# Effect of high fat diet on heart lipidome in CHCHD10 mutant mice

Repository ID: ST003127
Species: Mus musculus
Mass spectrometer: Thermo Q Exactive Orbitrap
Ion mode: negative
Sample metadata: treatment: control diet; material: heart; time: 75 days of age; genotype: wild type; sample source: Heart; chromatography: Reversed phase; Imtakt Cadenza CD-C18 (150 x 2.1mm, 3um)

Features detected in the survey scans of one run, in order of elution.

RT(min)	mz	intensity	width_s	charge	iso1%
19.89	1199.7504	6.8e4	10	-	-
19.89	922.5803	6.4e4	14	-	-
19.89	713.5256	5.9e4	6	-	-
19.91	1279.8261	5.7e5	10	1	84
19.91	765.5634	3.3e5	13	-	-
19.91	811.5247	2.1e5	9	-	-
19.91	890.6308	1.8e5	9	1	62
19.91	625.5530	1.3e5	10	1	56
19.91	722.6060	1.1e5	9	1	54
19.93	695.5042	3.8e5	12	1	59
19.93	965.6199	1.1e5	12	1	56
19.93	930.5472	9.4e4	10	1	70
19.93	681.5237	8.9e4	10	-	-
19.93	994.5978	7.8e4	7	1	61
19.93	762.5072	7.1e4	14	-	-
19.93	784.5038	6.5e4	5	-	-
19.95	896.6396	2.2e5	10	-	-
19.95	645.5423	1.9e5	12	1	43
19.95	1331.8187	1.4e5	8	1	72
19.95	810.5302	1.2e5	16	-	-
19.95	853.5326	9.8e4	10	1	35
19.95	675.5371	8.5e4	10	-	-
19.95	920.6393	8.1e4	6	1	80
19.95	618.5243	6.1e4	8	-	-
19.95	871.5719	5.9e4	10	-	-
19.95	847.5688	5.7e4	10	-	-
19.96	842.5331	2.5e5	28	1	63
19.96	628.5531	2.4e5	12	1	56
19.96	760.5663	1.7e5	8	-	-
19.96	722.5507	1.6e5	10	1	41
19.96	877.5313	7.5e4	13	-	-
19.96	915.6235	6.0e4	12	-	-
19.98	825.6054	4.3e5	9	1	64
19.98	859.5307	1.3e5	20	-	-
19.98	874.5584	1.0e5	5	-	-
19.98	851.5173	6.4e4	14	-	-
19.98	1572.1340	5.6e4	12	-	-
20.00	1564.1663	1.2e5	8	1	70
20.00	929.5280	1.0e5	7	-	-
20.00	862.6324	8.4e4	12	-	-
20.00	1561.2027	7.7e4	8	1	86
20.00	1552.1142	7.1e4	6	-	-
20.00	891.5484	6.7e4	5	-	-
20.00	1504.1124	6.0e4	8	-	-
20.02	639.5323	6.2e5	9	1	49
20.02	861.5406	5.0e5	9	-	-
20.02	839.5590	3.0e5	12	1	46
20.02	912.5363	2.5e5	8	1	63
20.02	612.5139	1.4e5	8	-	-
20.02	906.5159	1.1e5	7	-	-
20.02	1576.1059	5.7e4	7	1	99
20.02	453.2877	5.5e4	26	-	-
20.04	729.5643	6.5e5	9	1	23
20.04	918.6604	4.4e5	10	1	60
20.04	1554.1280	2.0e5	8	1	98
20.04	715.5767	1.4e5	12	1	48
20.04	790.5737	1.3e5	14	1	69
20.04	601.5160	1.3e5	8	1	47
20.04	803.5221	1.2e5	12	1	46
20.04	1544.1038	9.8e4	9	1	93
20.04	686.5744	9.2e4	7	-	-
20.04	1034.7385	7.9e4	8	1	61
20.04	1520.1036	7.3e4	12	-	-
20.04	1199.7931	6.6e4	5	1	99
20.04	907.6274	6.2e4	12	-	-
20.04	902.5105	5.9e4	12	-	-
20.06	1135.7197	2.6e5	22	1	68
20.06	703.5631	7.0e4	8	-	-
20.06	1248.3121	6.1e4	6	1	107
20.08	772.5782	3.9e5	20	-	-
20.08	786.5271	2.7e5	10	1	63
20.08	1522.1205	2.4e5	9	1	107
20.08	782.5699	1.2e5	15	1	48
20.08	473.2829	1.1e5	16	-	-
20.08	1496.1064	1.1e5	8	1	89
20.08	767.6058	6.5e4	8	-	-
20.08	888.5724	6.5e4	11	-	-
20.08	904.6116	6.0e4	9	-	-
20.10	820.5842	6.9e5	11	1	53
20.10	1490.1169	2.5e5	8	1	104
20.10	828.5188	1.3e5	11	-	-
20.10	802.5170	1.3e5	11	-	-
20.10	1532.1609	8.9e4	7	1	82
20.10	931.6390	8.7e4	9	1	45
20.10	1464.1015	8.1e4	7	1	96
20.10	934.6553	5.8e4	13	-	-
20.12	829.5347	4.2e5	13	1	42
20.12	880.5305	2.6e5	12	1	54
20.12	868.6453	2.6e5	11	1	56
20.12	1512.1005	1.2e5	8	1	86
20.12	1538.1151	7.1e4	12	1	108
20.14	976.6957	4.9e5	9	1	53
20.14	892.6432	4.4e5	11	1	58
20.14	908.6386	3.6e5	11	1	57
20.14	807.5511	2.4e5	8	1	59
20.14	807.5956	2.0e5	9	-	-
20.14	1187.8920	1.3e5	8	-	-
20.14	1178.7817	1.1e5	8	1	70
20.14	874.5106	1.1e5	9	1	70
20.14	1192.7675	9.8e4	20	-	-
